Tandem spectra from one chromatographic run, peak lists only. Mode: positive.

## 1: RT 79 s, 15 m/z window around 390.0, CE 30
* 51.941 -> 8
* 57.071 -> 14
* 71.086 -> 13
* 149.023 -> 100
* 150.027 -> 8
* 167.034 -> 15
* 208.884 -> 11
* 226.894 -> 14
* 332.863 -> 8
* 389.326 -> 12

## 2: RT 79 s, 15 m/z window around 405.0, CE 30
* 55.935 -> 28
* 62.024 -> 31
* 84.960 -> 33
* 91.755 -> 44
* 208.883 -> 57
* 226.893 -> 100
* 308.810 -> 28
* 314.819 -> 29
* 318.792 -> 35
* 336.803 -> 61

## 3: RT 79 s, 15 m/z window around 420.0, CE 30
* 56.681 -> 9
* 57.071 -> 41
* 71.086 -> 76
* 79.022 -> 9
* 85.102 -> 48
* 127.148 -> 10
* 149.023 -> 100
* 150.027 -> 11
* 226.894 -> 10
* 293.176 -> 9

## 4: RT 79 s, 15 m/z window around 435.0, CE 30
* 51.941 -> 67
* 70.644 -> 63
* 105.070 -> 72
* 156.984 -> 71
* 162.788 -> 64
* 166.590 -> 69
* 188.632 -> 70
* 198.871 -> 78
* 268.665 -> 92
* 381.800 -> 100

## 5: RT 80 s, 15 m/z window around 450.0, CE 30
* 51.941 -> 20
* 71.086 -> 22
* 79.022 -> 33
* 85.102 -> 18
* 86.880 -> 16
* 103.527 -> 15
* 149.023 -> 100
* 167.033 -> 21
* 332.259 -> 16
* 336.804 -> 21

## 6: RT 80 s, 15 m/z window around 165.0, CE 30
* 61.011 -> 39
* 84.960 -> 84
* 90.948 -> 41
* 116.966 -> 40
* 123.945 -> 34
* 130.982 -> 50
* 132.081 -> 42
* 157.011 -> 100
* 159.014 -> 53
* 163.123 -> 73

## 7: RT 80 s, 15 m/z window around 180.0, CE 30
* 61.011 -> 31
* 72.938 -> 23
* 79.022 -> 46
* 90.948 -> 25
* 125.961 -> 14
* 132.959 -> 15
* 134.956 -> 58
* 150.951 -> 100
* 152.966 -> 63
* 168.961 -> 49

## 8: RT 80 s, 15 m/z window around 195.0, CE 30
* 61.011 -> 31
* 89.060 -> 35
* 105.070 -> 100
* 134.956 -> 29
* 150.951 -> 51
* 152.966 -> 33
* 177.956 -> 34
* 184.970 -> 29
* 185.006 -> 45
* 194.118 -> 50

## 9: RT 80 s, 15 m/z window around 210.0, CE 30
* 55.935 -> 33
* 61.011 -> 59
* 62.019 -> 28
* 72.938 -> 26
* 90.948 -> 48
* 105.917 -> 18
* 150.951 -> 41
* 157.010 -> 100
* 168.962 -> 20
* 180.961 -> 45

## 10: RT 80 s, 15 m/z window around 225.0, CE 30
* 61.011 -> 30
* 62.019 -> 33
* 93.070 -> 26
* 95.050 -> 23
* 144.997 -> 23
* 159.014 -> 74
* 192.962 -> 83
* 196.933 -> 24
* 224.128 -> 53
* 224.927 -> 100

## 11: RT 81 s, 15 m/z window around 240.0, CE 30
* 55.935 -> 16
* 72.938 -> 15
* 84.960 -> 21
* 180.984 -> 23
* 186.928 -> 29
* 208.883 -> 34
* 220.921 -> 17
* 224.927 -> 36
* 226.893 -> 100
* 236.878 -> 17

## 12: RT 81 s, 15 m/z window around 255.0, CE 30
* 72.938 -> 17
* 90.948 -> 15
* 134.956 -> 39
* 150.951 -> 51
* 152.967 -> 39
* 168.961 -> 28
* 178.946 -> 66
* 196.956 -> 100
* 208.883 -> 14
* 218.868 -> 15

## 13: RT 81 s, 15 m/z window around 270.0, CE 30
* 51.941 -> 51
* 55.935 -> 39
* 208.883 -> 50
* 218.868 -> 100
* 219.874 -> 41
* 226.893 -> 86
* 236.878 -> 54
* 253.880 -> 37
* 254.888 -> 30
* 264.913 -> 35

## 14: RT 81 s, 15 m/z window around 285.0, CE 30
* 89.060 -> 40
* 208.883 -> 49
* 218.868 -> 66
* 224.927 -> 76
* 226.893 -> 100
* 236.877 -> 41
* 254.888 -> 36
* 274.911 -> 40
* 283.262 -> 45
* 284.931 -> 43

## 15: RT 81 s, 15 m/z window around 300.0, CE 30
* 51.941 -> 32
* 184.018 -> 43
* 208.883 -> 48
* 213.885 -> 37
* 218.868 -> 65
* 225.885 -> 45
* 226.893 -> 100
* 236.878 -> 68
* 254.888 -> 66
* 268.904 -> 50

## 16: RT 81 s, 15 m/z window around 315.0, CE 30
* 51.941 -> 27
* 77.042 -> 50
* 79.022 -> 31
* 91.058 -> 43
* 93.037 -> 60
* 105.070 -> 61
* 122.096 -> 100
* 196.957 -> 29
* 202.911 -> 27
* 258.902 -> 40

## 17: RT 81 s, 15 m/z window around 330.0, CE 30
* 61.011 -> 35
* 77.042 -> 42
* 89.060 -> 36
* 91.058 -> 37
* 93.037 -> 100
* 98.984 -> 35
* 150.951 -> 49
* 196.957 -> 39
* 226.893 -> 43
* 329.324 -> 58

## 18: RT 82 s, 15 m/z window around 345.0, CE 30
* 61.011 -> 21
* 75.027 -> 22
* 77.042 -> 64
* 79.022 -> 23
* 91.058 -> 76
* 93.037 -> 89
* 105.074 -> 19
* 136.062 -> 16
* 329.323 -> 100
* 330.326 -> 29

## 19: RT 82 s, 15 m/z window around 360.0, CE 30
* 51.941 -> 39
* 55.935 -> 27
* 105.070 -> 99
* 122.096 -> 100
* 170.012 -> 20
* 226.894 -> 22
* 308.813 -> 21
* 324.885 -> 20
* 336.804 -> 48
* 352.845 -> 22

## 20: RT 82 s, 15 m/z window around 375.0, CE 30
* 51.941 -> 48
* 91.058 -> 41
* 105.070 -> 60
* 122.097 -> 100
* 208.884 -> 35
* 226.894 -> 88
* 282.882 -> 37
* 313.858 -> 38
* 314.868 -> 45
* 352.846 -> 82

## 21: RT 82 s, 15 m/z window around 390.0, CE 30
* 57.071 -> 12
* 71.086 -> 16
* 79.022 -> 10
* 105.070 -> 30
* 122.096 -> 31
* 149.023 -> 100
* 167.034 -> 22
* 226.893 -> 17
* 253.760 -> 9
* 336.805 -> 9

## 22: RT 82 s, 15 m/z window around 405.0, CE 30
* 51.941 -> 31
* 79.022 -> 29
* 105.070 -> 80
* 122.097 -> 100
* 208.883 -> 41
* 226.893 -> 85
* 298.824 -> 28
* 308.807 -> 49
* 336.802 -> 58
* 352.846 -> 28

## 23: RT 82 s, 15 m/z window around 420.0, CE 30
* 57.071 -> 39
* 71.086 -> 84
* 85.102 -> 56
* 105.070 -> 11
* 122.096 -> 22
* 127.148 -> 18
* 149.023 -> 100
* 226.893 -> 12
* 329.814 -> 9
* 338.319 -> 8

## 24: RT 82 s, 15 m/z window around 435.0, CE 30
* 79.022 -> 27
* 104.165 -> 29
* 105.070 -> 72
* 122.097 -> 100
* 124.685 -> 25
* 168.087 -> 27
* 202.899 -> 30
* 205.436 -> 26
* 369.907 -> 31
* 381.802 -> 46

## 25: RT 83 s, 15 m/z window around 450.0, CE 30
* 51.941 -> 43
* 71.086 -> 43
* 73.820 -> 34
* 105.070 -> 83
* 108.983 -> 34
* 116.314 -> 32
* 122.097 -> 45
* 149.023 -> 100
* 228.098 -> 34
* 336.803 -> 33

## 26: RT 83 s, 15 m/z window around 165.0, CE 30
* 61.011 -> 37
* 84.960 -> 87
* 90.948 -> 42
* 116.966 -> 44
* 123.945 -> 40
* 130.982 -> 51
* 132.081 -> 47
* 157.011 -> 100
* 159.014 -> 63
* 163.123 -> 76

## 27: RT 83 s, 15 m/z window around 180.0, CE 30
* 61.011 -> 32
* 72.938 -> 21
* 79.022 -> 44
* 90.948 -> 25
* 132.959 -> 17
* 134.956 -> 59
* 150.951 -> 100
* 152.966 -> 59
* 159.014 -> 17
* 168.961 -> 53

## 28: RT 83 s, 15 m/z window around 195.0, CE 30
* 89.060 -> 59
* 90.948 -> 50
* 105.070 -> 100
* 148.076 -> 52
* 150.951 -> 78
* 152.967 -> 49
* 177.956 -> 60
* 184.970 -> 50
* 185.006 -> 70
* 194.117 -> 73

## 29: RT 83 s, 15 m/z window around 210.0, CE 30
* 55.935 -> 41
* 61.011 -> 74
* 62.019 -> 36
* 72.938 -> 32
* 90.948 -> 56
* 105.917 -> 23
* 150.951 -> 46
* 157.010 -> 100
* 168.961 -> 24
* 180.961 -> 48

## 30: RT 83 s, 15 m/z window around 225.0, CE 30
* 61.011 -> 27
* 62.019 -> 26
* 84.960 -> 29
* 93.070 -> 25
* 141.000 -> 25
* 159.014 -> 71
* 192.962 -> 69
* 196.933 -> 26
* 224.128 -> 58
* 224.927 -> 100

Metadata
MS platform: Thermo Q Exactive Orbitrap
Material: small molecule standard mixes
Method: positive ion mode, C18 reversed phase
Run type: standard
This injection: pulldowngroup: standards; sample source: standards (STD); chromatography: Reversed phase; Thermo Hypersil GOLD aQ C18 (100 x 2.1mm,1.9um)
Dataset: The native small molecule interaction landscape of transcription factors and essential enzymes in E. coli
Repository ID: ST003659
